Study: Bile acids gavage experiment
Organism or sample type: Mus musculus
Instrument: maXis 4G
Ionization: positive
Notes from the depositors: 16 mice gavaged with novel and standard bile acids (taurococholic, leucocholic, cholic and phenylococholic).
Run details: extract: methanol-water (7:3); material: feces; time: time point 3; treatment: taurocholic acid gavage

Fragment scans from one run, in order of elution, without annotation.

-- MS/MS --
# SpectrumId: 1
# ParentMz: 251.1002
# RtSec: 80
# peak_mz	I
125.0164	49
128.1095	46
133.0550	64
140.9180	56
162.0923	57
174.9654	64
174.9857	313
180.9252	57
192.9130	46
197.7939	53
198.9263	206
199.0396	48
209.1059	59
211.9005	49
215.9843	57
216.9400	72
234.9513	1000
235.9471	97

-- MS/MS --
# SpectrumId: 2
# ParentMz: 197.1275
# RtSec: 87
# peak_mz	I
93.0721	59
96.0470	92
106.0730	65
111.0486	78
115.0564	59
120.0844	70
138.9260	52
138.9517	200
139.9558	53
156.9664	262
166.0363	60
167.0129	68
174.9752	1000
175.9725	99
176.9861	150
188.9809	73
192.9897	75
194.9895	106

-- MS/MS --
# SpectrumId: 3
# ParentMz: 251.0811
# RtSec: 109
# peak_mz	I
118.0375	53
127.0111	55
132.0807	76
132.9684	59
149.0404	77
150.0188	54
161.0215	60
174.9838	56
188.9721	55
198.9296	371
199.9334	83
204.9509	78
208.9291	80
216.9388	322
216.9774	67
234.9513	1000
235.9437	59
236.8605	61

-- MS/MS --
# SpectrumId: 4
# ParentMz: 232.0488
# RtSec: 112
# peak_mz	I
84.9644	88
91.0603	50
120.9567	42
127.0086	75
145.0204	196
163.0296	438
174.9873	92
176.9820	43
180.9205	51
181.0402	1000
182.0432	72
185.1039	40
186.9352	50
188.9769	55
194.9484	75
204.9453	211
216.9429	39
227.9631	48

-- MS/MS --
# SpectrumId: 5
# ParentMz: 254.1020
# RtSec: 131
# peak_mz	I
109.0145	65
119.0244	66
121.0643	136
123.0533	64
136.0814	70
160.9157	70
163.0311	68
180.1039	64
198.9252	274
201.0918	66
211.8995	89
216.9370	141
223.0451	67
234.8966	69
234.9498	1000
235.9097	80
235.9477	129
236.9463	124

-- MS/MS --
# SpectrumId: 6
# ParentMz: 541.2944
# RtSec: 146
# peak_mz	I
84.0893	73
116.0740	81
139.0898	106
165.1034	198
181.0928	117
184.0990	112
195.0803	73
213.1251	1000
214.1265	82
217.0363	71
311.1672	93
312.1527	154
313.1231	67
323.1799	69
329.1769	168
330.1684	84
446.8471	78
541.2896	166

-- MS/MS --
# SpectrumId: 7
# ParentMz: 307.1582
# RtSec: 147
# peak_mz	I
84.0855	136
100.0801	210
104.0550	200
110.0749	513
120.0858	126
129.1060	138
137.1096	1000
156.0787	329
158.1071	166
163.1284	143
220.1824	118
221.1023	193
221.1651	544
222.1979	120
262.1927	147
264.2045	899
265.2111	116
266.1865	306

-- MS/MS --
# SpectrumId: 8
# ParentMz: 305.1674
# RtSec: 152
# peak_mz	I
110.0754	214
120.0855	152
137.1100	1000
162.1172	241
166.9980	145
173.1242	202
175.0182	155
181.0930	222
220.1767	201
221.1628	600
244.0997	157
257.1016	147
261.1237	144
263.9042	139
264.2055	943
266.1844	251
287.0913	201
305.1671	140

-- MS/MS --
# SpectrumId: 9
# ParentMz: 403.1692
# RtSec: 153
# peak_mz	I
84.0895	78
109.0276	85
119.0838	94
120.0420	86
120.0862	97
134.0996	1000
135.1043	177
136.0581	119
159.0798	112
166.0468	84
176.0741	104
177.0580	77
181.0388	83
182.1142	77
199.0737	82
224.0239	83
228.0930	86
242.1154	135

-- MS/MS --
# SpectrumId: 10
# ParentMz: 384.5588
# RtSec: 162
# peak_mz	I
84.0840	65
127.0921	45
134.1008	45
136.0648	1000
137.0646	113
147.1178	52
177.0875	46
191.0670	52
200.1486	41
213.1248	106
217.1070	44
255.1431	41
257.0063	91
267.1037	40
276.0129	50
322.0681	41
336.9706	70
379.0387	80

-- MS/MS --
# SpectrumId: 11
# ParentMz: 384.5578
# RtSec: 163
# peak_mz	I
95.0695	76
129.0617	48
136.0656	1000
139.1185	52
178.0733	61
185.0864	55
213.0686	49
220.9865	61
223.1569	64
237.0900	55
239.0080	55
256.1237	56
257.0083	103
281.1193	73
297.0884	62
336.9788	64
373.9745	49
379.0371	137

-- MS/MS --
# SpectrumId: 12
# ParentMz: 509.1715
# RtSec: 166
# peak_mz	I
95.0542	101
147.1134	109
159.0634	104
163.0529	91
168.0808	96
170.0610	533
184.0764	260
186.0920	109
196.0723	105
199.0954	94
210.0935	152
214.0874	1000
215.1398	89
238.0871	204
256.0930	254
311.0980	226
313.1128	93
418.1477	158

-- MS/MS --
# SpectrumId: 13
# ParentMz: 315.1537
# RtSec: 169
# peak_mz	I
84.0823	61
100.0800	77
116.0745	161
120.0836	74
123.0478	69
130.0861	61
134.0991	1000
135.1027	240
153.0669	99
154.1246	163
162.0552	175
170.0967	60
178.0882	75
182.0487	71
199.1395	102
200.1313	69
210.0947	60
239.0431	69

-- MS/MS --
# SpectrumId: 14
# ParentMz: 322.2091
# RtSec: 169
# peak_mz	I
84.0862	33
110.0842	32
123.0941	33
150.1152	54
151.1248	1000
152.1275	74
162.0580	45
163.1245	35
164.1324	59
177.1388	34
234.1962	30
235.1801	316
236.1811	39
276.2051	40
278.2238	195
279.2232	45
280.2024	95
322.2114	173

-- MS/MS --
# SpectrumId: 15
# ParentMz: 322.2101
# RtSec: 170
# peak_mz	I
110.0734	30
110.0966	29
149.1104	36
150.1149	49
151.1254	1000
152.1296	75
162.0577	45
177.1423	28
234.1944	52
235.1799	339
236.1843	60
236.2119	36
276.2069	99
278.2229	372
279.2259	54
280.1997	107
281.2047	39
322.2134	166

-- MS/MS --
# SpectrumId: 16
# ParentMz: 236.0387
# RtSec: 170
# peak_mz	I
116.0554	151
134.0630	121
144.0472	179
148.0445	54
162.0573	1000
163.0607	161
164.0717	75
173.9910	58
174.0253	128
200.0007	102
202.0213	82
208.0278	51
210.0424	95
220.0247	55
221.0144	54
226.0437	54
228.0564	231
233.9864	64

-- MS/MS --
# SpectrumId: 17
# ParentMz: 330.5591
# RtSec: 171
# peak_mz	I
134.0638	39
144.0468	29
162.0569	1000
163.0597	105
190.0495	57
202.0193	41
208.0618	93
210.0439	46
220.0280	40
228.0542	63
238.0392	104
246.0076	94
254.0339	48
256.0487	186
264.0181	84
282.0277	563
283.0304	75
300.0399	99

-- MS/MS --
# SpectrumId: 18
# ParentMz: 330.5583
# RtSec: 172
# peak_mz	I
144.0464	32
162.0581	1000
163.0609	77
190.0514	57
202.0193	43
208.0613	39
210.0451	61
220.0277	31
228.0555	48
238.0397	84
246.0088	95
254.0344	60
256.0508	187
264.0199	100
282.0288	527
283.0317	65
300.0407	83

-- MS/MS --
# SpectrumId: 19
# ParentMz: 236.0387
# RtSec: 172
# peak_mz	I
116.0570	54
134.0639	70
144.0229	51
144.0534	148
148.0582	53
162.0631	1000
163.0445	43
163.0680	107
174.0203	57
184.0435	39
190.0470	41
192.0458	39
202.0199	55
205.9961	39
210.0296	51
210.0551	107
220.0273	89
228.0656	78

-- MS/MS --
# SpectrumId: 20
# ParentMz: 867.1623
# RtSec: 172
# peak_mz	I
208.0600	87
282.0239	21
453.0572	1000
454.0613	237
455.0606	67
471.0671	399
472.0702	83

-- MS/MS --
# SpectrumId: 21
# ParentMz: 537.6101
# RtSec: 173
# peak_mz	I
162.0570	503
163.0585	55
190.0514	455
191.0553	31
208.0612	1000
209.0636	114
264.0156	24
282.0271	148
300.0388	29
453.0588	788
454.0610	217
455.0643	33
471.0688	309
472.0724	85

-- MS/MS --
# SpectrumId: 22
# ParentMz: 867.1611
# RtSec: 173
# peak_mz	I
190.0513	27
208.0629	112
282.0269	22
453.0609	1000
454.0635	214
455.0652	42
471.0713	392
472.0735	82
698.0607	33

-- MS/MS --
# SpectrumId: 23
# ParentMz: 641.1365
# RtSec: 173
# peak_mz	I
162.0567	146
163.0590	25
190.0505	236
191.0546	37
208.0608	1000
209.0634	118
230.0413	146
437.0837	23
453.0581	525
454.0627	102
455.0648	21
471.0694	209
472.0711	63

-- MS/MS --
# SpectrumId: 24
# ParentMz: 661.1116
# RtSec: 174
# peak_mz	I
162.0564	167
190.0490	101
200.1383	23
208.0618	176
209.0636	37
246.0058	108
264.0172	144
282.0282	645
283.0295	32
300.0381	169
301.0440	26
305.0424	28
453.0594	1000
454.0634	263
455.0672	26
471.0713	404
472.0728	49
473.0739	45

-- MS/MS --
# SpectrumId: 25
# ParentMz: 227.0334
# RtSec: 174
# peak_mz	I
116.0520	172
134.0634	154
144.0470	255
148.0345	45
162.0579	1000
163.0595	144
174.0243	51
174.9861	40
184.0075	63
184.9671	42
190.0227	48
192.0316	119
200.0006	83
201.0070	39
202.0213	85
208.0296	52
210.0429	214
220.0250	100

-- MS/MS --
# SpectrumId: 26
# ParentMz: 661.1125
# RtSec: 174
# peak_mz	I
130.0959	50
136.0708	39
162.0531	179
163.0611	49
187.1082	45
190.0539	100
208.0574	149
251.0920	38
264.0162	109
282.0274	1000
283.0303	165
300.0424	151
301.0612	38
453.0599	854
454.0648	179
455.0625	59
471.0678	346
472.0728	106

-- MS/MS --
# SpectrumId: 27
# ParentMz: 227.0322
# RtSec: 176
# peak_mz	I
110.0704	60
114.1095	72
138.0441	60
138.9644	78
144.0465	217
145.0489	89
158.9935	74
162.0593	1000
174.0514	85
174.9852	82
181.9923	62
184.0105	82
184.9676	188
199.9999	69
202.0175	131
209.0316	81
210.0453	160
220.0283	87

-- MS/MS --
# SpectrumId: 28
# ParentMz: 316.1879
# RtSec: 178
# peak_mz	I
110.0749	152
120.0847	152
130.0662	173
132.0462	141
140.0806	116
150.0627	162
150.0944	134
151.0638	237
176.0723	114
187.0820	124
202.0908	139
203.0853	128
231.0735	1000
233.1429	145
259.1197	413
277.1289	581
284.1107	123
302.1252	319

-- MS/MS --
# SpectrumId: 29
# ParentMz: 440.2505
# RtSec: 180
# peak_mz	I
100.0826	139
107.0514	117
129.1041	114
135.0464	131
136.0750	169
147.0474	161
162.0561	177
183.0769	114
203.1203	113
246.1076	281
253.0808	146
352.1526	1000
353.1539	166
369.1769	425
370.1864	114
423.2246	375
424.2319	193
440.2508	204

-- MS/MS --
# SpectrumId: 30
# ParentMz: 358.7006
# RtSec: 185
# peak_mz	I
86.1000	84
120.0847	223
129.1054	196
130.0892	205
143.0860	76
147.1139	202
156.0857	87
181.0957	78
215.1351	73
217.1328	661
218.1378	117
226.1530	208
244.1650	1000
245.1277	276
249.1198	125
277.1151	108
309.1738	84
355.1932	227

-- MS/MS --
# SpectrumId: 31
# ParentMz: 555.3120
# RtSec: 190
# peak_mz	I
100.0806	721
101.0847	129
110.0748	125
130.0733	128
146.0625	208
155.1213	204
171.1516	252
175.1233	129
192.0601	152
253.2032	124
271.2126	202
421.2072	255
438.2312	134
439.2278	188
440.1591	140
537.3040	1000
538.3066	362
555.3171	968

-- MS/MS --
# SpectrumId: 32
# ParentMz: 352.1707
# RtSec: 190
# peak_mz	I
101.0745	119
110.0774	111
120.0857	146
123.0589	1000
124.0627	128
129.1045	105
136.0815	119
146.0611	376
162.0565	646
208.1435	252
229.1541	129
236.1386	193
237.0835	680
238.0872	142
257.1379	138
266.0331	154
350.1352	142
350.1695	525

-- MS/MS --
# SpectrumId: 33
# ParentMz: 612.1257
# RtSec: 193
# peak_mz	I
146.0617	38
174.0562	29
192.0665	28
230.0116	115
240.0543	21
248.0218	159
249.0237	31
266.0321	1000
267.0355	102
284.0424	167
421.0685	919
422.0708	220
423.0749	35
439.0789	274
440.0815	81

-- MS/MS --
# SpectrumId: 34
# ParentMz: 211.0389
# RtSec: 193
# peak_mz	I
91.0584	40
118.0689	31
120.0823	52
128.0523	521
129.0529	35
132.0484	42
133.0555	26
146.0624	1000
147.0659	149
174.0204	22
184.0069	208
186.0217	61
192.0350	48
194.0509	22
202.0177	102
203.0200	29
204.0321	29

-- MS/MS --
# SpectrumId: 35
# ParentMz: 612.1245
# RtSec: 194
# peak_mz	I
146.0624	55
174.0564	27
192.0670	38
230.0119	84
240.0541	36
248.0216	165
266.0330	1000
267.0366	95
284.0441	201
285.0482	24
421.0682	920
422.0717	218
423.0766	34
439.0798	307
440.0852	62
441.0822	29

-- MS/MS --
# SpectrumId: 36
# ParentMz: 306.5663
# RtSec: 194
# peak_mz	I
132.0482	33
146.0620	1000
147.0660	121
174.0560	40
184.0113	36
186.0224	45
202.0189	26
220.0266	65
222.0428	87
230.0142	74
238.0387	290
239.0415	41
240.0556	207
248.0208	146
256.0508	43
266.0327	453
267.0331	62
284.0403	58

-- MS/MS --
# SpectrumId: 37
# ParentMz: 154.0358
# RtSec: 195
# peak_mz	I
89.0417	44
101.0427	47
102.0491	182
104.0540	70
105.0391	76
117.0626	142
121.0303	55
128.0106	41
128.0520	981
129.0602	1000
130.0674	416
132.0485	459
133.0563	419
134.0588	49
144.0452	105
145.0565	111
146.0630	505

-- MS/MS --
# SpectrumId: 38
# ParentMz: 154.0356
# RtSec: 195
# peak_mz	I
89.0506	40
90.0520	64
97.9750	40
101.0437	42
102.0493	45
103.0235	51
104.0516	86
105.0550	60
117.0558	47
128.0525	979
129.0601	1000
130.0695	185
131.0610	47
132.0474	333
133.0554	316
144.0471	135
145.0566	75
146.0635	505

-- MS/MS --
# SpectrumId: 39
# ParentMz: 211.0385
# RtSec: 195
# peak_mz	I
97.9737	51
101.0419	55
118.0688	69
128.0525	353
130.0695	111
132.0487	177
134.1016	53
146.0622	1000
147.0654	165
163.0642	78
174.9835	57
176.9773	57
184.0100	122
186.0247	101
194.9460	50
194.9959	149
198.0356	50
202.0197	73

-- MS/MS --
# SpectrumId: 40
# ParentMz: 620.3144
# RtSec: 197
# peak_mz	I
150.0929	200
162.0943	281
180.1040	304
206.1180	214
275.1717	337
331.9517	178
393.9736	383
413.9787	222
455.9860	209
470.2608	323
478.0049	467
536.2722	794
537.2724	214
540.0033	1000
558.0181	261
566.2769	400
602.2944	224
620.3190	393

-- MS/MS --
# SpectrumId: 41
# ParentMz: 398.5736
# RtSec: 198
# peak_mz	I
86.1028	110
120.0854	145
136.0646	1000
137.0636	126
140.1091	77
146.0667	63
147.1165	65
162.0541	64
171.1109	55
180.1030	73
188.0684	72
191.1199	71
211.1028	61
257.0061	65
271.1729	59
353.1838	83
379.0385	111
397.0558	128

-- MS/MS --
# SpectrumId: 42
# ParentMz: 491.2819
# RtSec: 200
# peak_mz	I
84.0859	112
120.0615	121
130.0921	189
136.0678	206
146.0595	119
147.1160	118
155.1180	236
175.1213	123
177.0809	118
185.1633	161
214.1260	123
214.1901	143
229.1989	124
236.1259	119
251.0696	271
265.0880	383
279.1328	1000
309.1096	107

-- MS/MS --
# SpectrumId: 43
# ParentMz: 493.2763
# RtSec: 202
# peak_mz	I
112.1163	61
119.0512	115
120.0592	88
147.1134	58
155.1202	387
199.1813	104
212.1787	82
214.1909	64
229.2017	370
251.0695	361
265.0852	1000
266.0889	164
322.1391	81
348.1270	63
419.1951	102
464.2527	78
465.2611	62
493.2762	572

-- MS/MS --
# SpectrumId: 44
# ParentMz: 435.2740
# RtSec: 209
# peak_mz	I
86.1023	118
101.0739	75
110.0750	73
112.0767	93
116.0775	92
155.0819	166
187.1454	1000
188.1482	144
198.1257	80
204.1356	147
215.1382	375
225.1590	669
226.1177	500
253.1540	153
315.1444	93
317.2152	135
339.2004	81
340.2029	91

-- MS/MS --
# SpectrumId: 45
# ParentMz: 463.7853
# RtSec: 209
# peak_mz	I
136.0793	99
187.1449	423
199.1788	82
212.1015	95
215.1404	380
244.0578	1000
245.0621	149
253.1311	84
261.1438	107
263.1405	84
283.1407	169
284.1459	110
317.2127	83
364.1797	89
397.0544	79
415.2215	124
443.2176	104
461.2309	199

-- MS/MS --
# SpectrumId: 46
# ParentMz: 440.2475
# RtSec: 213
# peak_mz	I
86.1010	149
107.0522	271
110.0761	209
119.0531	262
136.0637	137
147.0465	742
148.0108	127
148.0496	183
149.0618	142
202.0579	135
206.1190	1000
207.0580	106
207.1200	131
229.0421	134
293.0830	112
295.1128	112
325.1160	112
409.0760	132

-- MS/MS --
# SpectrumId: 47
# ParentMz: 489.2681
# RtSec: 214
# peak_mz	I
84.0839	91
98.1025	214
110.0731	68
116.0763	221
120.0847	369
130.0843	66
136.0830	62
145.0616	73
155.1121	73
171.1500	201
181.1278	60
183.1138	54
183.1557	73
199.1448	1000
200.1502	99
227.1403	257
236.1309	71
263.1436	106

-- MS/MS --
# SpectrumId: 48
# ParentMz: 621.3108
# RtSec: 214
# peak_mz	I
116.0702	202
120.0852	313
187.1428	253
263.1400	847
265.1547	234
279.1342	344
293.1437	510
295.1668	440
296.1732	214
313.1753	203
314.1723	248
323.1539	373
440.2186	195
455.9921	247
477.9878	299
540.0076	1000
541.0085	235
558.0054	224

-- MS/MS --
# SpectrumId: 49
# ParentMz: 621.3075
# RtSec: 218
# peak_mz	I
116.0750	481
120.0854	282
220.1159	257
263.1389	1000
264.1381	302
265.1513	488
267.1711	279
279.1340	244
295.1647	469
313.1758	552
323.1565	396
331.1871	379
333.2005	229
341.1710	301
455.9900	259
477.9911	358
540.0067	907
558.0193	402

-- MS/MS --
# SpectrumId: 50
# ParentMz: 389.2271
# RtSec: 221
# peak_mz	I
84.0876	146
110.0768	111
114.0944	113
120.0845	1000
121.0833	136
129.1065	227
130.1076	117
159.1149	268
177.0597	106
187.0710	113
187.1069	145
226.0469	106
244.1645	159
260.1917	145
263.1383	154
329.1895	130
370.2206	132
387.2396	129

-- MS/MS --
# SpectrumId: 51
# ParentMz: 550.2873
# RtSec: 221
# peak_mz	I
100.0806	216
116.0742	174
120.0844	264
121.0851	48
136.0783	51
146.0826	1000
173.0935	56
206.1175	88
223.1422	70
239.1768	53
241.1545	82
259.1650	544
260.1678	99
263.1398	196
264.1429	108
269.1576	45
287.1596	284
288.1607	61

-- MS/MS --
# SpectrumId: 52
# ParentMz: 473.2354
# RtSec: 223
# peak_mz	I
107.0537	89
114.1056	373
120.0848	86
131.1327	162
187.1458	222
219.0661	61
223.0759	137
255.1009	735
256.1049	93
297.1115	1000
298.1122	123
315.1223	494
316.1252	94
325.1043	104
333.1407	73
414.1904	160
456.2101	143
473.2385	591

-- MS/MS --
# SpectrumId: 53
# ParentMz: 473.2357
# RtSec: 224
# peak_mz	I
107.0542	77
114.1066	453
116.0730	69
131.1326	235
187.1451	107
219.0683	88
223.0754	178
255.1007	1000
256.1065	148
279.1002	66
297.1120	885
298.1126	191
315.1203	526
316.1238	98
325.1046	89
414.1920	136
456.2093	90
473.2366	434

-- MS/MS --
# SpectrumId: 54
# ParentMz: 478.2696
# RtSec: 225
# peak_mz	I
86.1024	31
116.0741	221
120.0843	303
121.0864	27
142.1246	42
143.1208	31
187.1448	1000
188.1474	107
215.1397	208
263.1383	150
264.1399	26

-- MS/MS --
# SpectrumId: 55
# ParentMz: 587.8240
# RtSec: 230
# peak_mz	I
120.0855	50
129.1060	85
130.0934	54
173.1308	75
180.1017	179
181.1087	57
187.1456	1000
188.1479	190
213.1261	51
215.1402	267
229.0924	69
260.2005	85
263.1353	95
305.1819	56
373.1855	58
373.2779	99
457.1982	53
586.3085	60

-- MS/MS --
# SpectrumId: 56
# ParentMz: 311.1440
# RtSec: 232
# peak_mz	I
97.0532	57
107.0546	138
115.0552	64
117.0767	60
131.0518	96
137.0635	93
145.0669	116
165.0727	66
171.0547	58
191.0884	162
207.0768	88
219.0813	244
220.0827	66
235.0765	76
237.0901	55
247.0754	1000
248.0831	148
265.0853	62

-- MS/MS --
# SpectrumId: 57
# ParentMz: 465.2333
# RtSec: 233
# peak_mz	I
102.1002	41
110.0745	67
120.0839	109
126.0712	42
156.0698	49
159.0953	58
177.0604	72
183.0601	53
183.1494	60
211.1447	78
218.0517	49
245.1295	47
254.0677	105
263.0804	48
279.1039	52
358.1033	42
361.1436	40
465.2334	1000

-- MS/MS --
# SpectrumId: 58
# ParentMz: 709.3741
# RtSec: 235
# peak_mz	I
129.1054	88
136.0766	110
180.1019	165
216.0360	94
226.1121	78
241.0782	82
245.1839	86
267.1696	426
284.1449	78
296.0844	79
301.1219	78
398.1789	88
443.2173	226
444.2138	100
445.2254	106
555.3168	84
556.3123	96
709.3821	1000

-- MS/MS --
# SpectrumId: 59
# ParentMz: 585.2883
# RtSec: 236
# peak_mz	I
108.0488	39
116.0746	70
120.0835	77
122.0631	76
126.0578	57
136.0816	26
138.0573	128
166.0512	1000
167.0553	111
170.1191	30
181.0957	24
251.1389	64
277.1538	51
279.1364	25
295.1642	188
296.1696	62
541.2687	44
585.2912	121

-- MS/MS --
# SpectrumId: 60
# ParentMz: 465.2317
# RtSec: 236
# peak_mz	I
86.1022	85
110.0722	79
120.0842	79
136.0626	82
156.0784	90
180.0855	99
199.1352	59
217.1298	61
261.1154	55
263.0736	64
272.0788	81
297.1311	61
335.1505	58
338.1509	57
345.1926	59
408.1826	56
420.2945	57
465.2345	1000

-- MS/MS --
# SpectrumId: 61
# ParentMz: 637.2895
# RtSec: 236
# peak_mz	I
116.0766	431
120.0874	275
156.0512	145
177.0623	147
180.1024	180
187.1457	203
206.1177	236
232.0800	364
244.0804	281
263.1380	934
264.1471	160
269.1585	220
295.1660	157
323.1666	161
329.1484	1000
330.1586	193
331.1865	180
357.1452	370

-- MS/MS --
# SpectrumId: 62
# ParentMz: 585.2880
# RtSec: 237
# peak_mz	I
108.0462	44
116.0770	93
120.0849	66
122.0623	116
126.0597	103
136.0791	62
138.0567	161
166.0525	1000
167.0561	145
170.1184	43
181.1028	56
187.0732	44
263.1398	73
277.1551	70
295.1649	216
323.1640	47
541.2610	78
585.2916	131

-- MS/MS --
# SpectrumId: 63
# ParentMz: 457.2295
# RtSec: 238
# peak_mz	I
86.1021	99
110.0758	105
126.0931	84
132.0846	84
143.1224	189
148.0788	94
149.0632	233
161.0629	93
184.0699	83
206.1170	1000
207.1229	343
291.1680	112
292.1548	149
297.1477	85
309.1769	283
310.1782	123
414.2039	84
457.2278	91

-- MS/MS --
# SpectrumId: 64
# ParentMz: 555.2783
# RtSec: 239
# peak_mz	I
86.1036	29
136.0420	1000
137.0423	74
148.0108	39
180.0982	26
187.1434	44
221.1283	63
249.0946	42
249.1204	26
264.1756	26
265.1541	159
266.1734	29
267.0906	29
340.1747	29
440.1904	28
511.2469	99
512.2681	47
555.2755	111

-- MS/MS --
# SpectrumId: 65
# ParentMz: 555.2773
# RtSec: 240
# peak_mz	I
136.0418	1000
137.0419	49
148.0044	76
180.1009	45
198.0901	57
199.1452	55
221.1287	219
265.1551	275
266.1595	56
298.0686	48
311.1777	60
350.0693	47
394.2456	46
398.1755	57
511.2461	117
512.2522	61
523.2173	52
555.2781	67

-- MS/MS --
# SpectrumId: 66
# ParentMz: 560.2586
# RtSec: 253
# peak_mz	I
86.1027	48
116.0763	39
120.0839	109
148.0074	57
187.1483	88
192.1023	178
193.1057	70
215.1416	54
229.1564	37
263.1396	172
301.1473	42
305.1883	53
333.1764	35
518.2220	42
524.2348	74
536.2361	36
545.2534	35
560.2594	1000

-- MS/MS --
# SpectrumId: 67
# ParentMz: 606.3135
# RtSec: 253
# peak_mz	I
206.1186	1000
207.1185	116
222.1160	41
236.0876	48
236.1273	110
263.1403	49
277.1897	827
278.1925	125
293.1819	72
299.1394	53
425.2440	57
440.2512	607
441.2458	205
442.2630	121
458.2642	413
459.2697	112
466.2347	41
606.3184	130

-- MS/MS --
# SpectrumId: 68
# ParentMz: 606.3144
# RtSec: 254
# peak_mz	I
107.0525	41
116.0768	35
136.0767	35
206.1180	1000
207.1207	157
236.1281	93
263.1391	54
277.1900	571
278.1925	127
293.1816	68
440.2528	498
441.2478	192
442.2480	47
442.2697	54
458.2617	367
459.2664	147
536.2377	50
606.3150	101

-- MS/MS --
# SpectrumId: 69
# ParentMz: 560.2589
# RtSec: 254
# peak_mz	I
116.0749	95
120.0853	78
187.1475	163
192.1044	204
207.1037	31
215.1414	51
241.1224	30
263.1378	160
305.1849	36
333.1788	50
444.2321	30
518.2214	46
524.2366	60
540.2318	55
542.2363	30
555.2484	33
558.2351	65
560.2624	1000

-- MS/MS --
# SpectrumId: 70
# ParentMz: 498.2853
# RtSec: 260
# peak_mz	I
110.0774	129
120.0861	212
125.0052	89
126.0247	365
159.1203	153
160.1227	81
171.1169	99
175.1172	98
177.0588	226
184.0740	1000
185.0721	104
185.1329	125
208.0666	80
265.1513	140
309.2572	85
337.2548	204
355.2607	213
458.2022	82

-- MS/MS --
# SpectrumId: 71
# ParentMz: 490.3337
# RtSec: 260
# peak_mz	I
85.0322	404
95.0922	161
116.0734	247
120.0842	358
121.1040	122
135.1196	147
139.1156	183
144.1053	170
247.2069	204
249.1466	239
265.2143	269
275.1968	234
276.2038	124
287.1380	122
293.2092	287
351.1789	142
410.2502	258
490.3367	1000

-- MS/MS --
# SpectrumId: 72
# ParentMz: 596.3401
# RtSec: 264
# peak_mz	I
180.1039	125
227.1199	132
322.1898	129
340.2006	118
344.1665	124
345.1794	804
346.1815	299
350.1841	119
468.2498	1000
469.2523	628
470.2583	410
471.2662	259
536.2232	82
554.2491	352
555.2494	138
570.2339	83
593.3307	599
594.3372	654

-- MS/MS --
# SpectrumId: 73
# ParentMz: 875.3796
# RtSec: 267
# peak_mz	I
111.0813	68
227.1764	65
245.0834	71
263.1369	98
360.1527	90
388.1624	70
448.2738	65
450.1997	67
480.2873	70
554.2466	61
556.2709	64
593.3287	127
605.2884	80
663.2490	65
783.2602	67
860.3538	94
872.4255	84
875.3834	1000

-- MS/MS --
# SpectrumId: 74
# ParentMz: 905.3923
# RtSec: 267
# peak_mz	I
86.1053	14
116.0751	20
151.0381	14
183.1016	16
199.1064	19
362.2306	23
391.1953	18
452.2032	16
535.2153	15
560.2637	28
578.7218	15
593.3275	45
597.7348	14
612.2294	17
629.2704	15
675.3490	14
903.3766	29
905.3932	1000
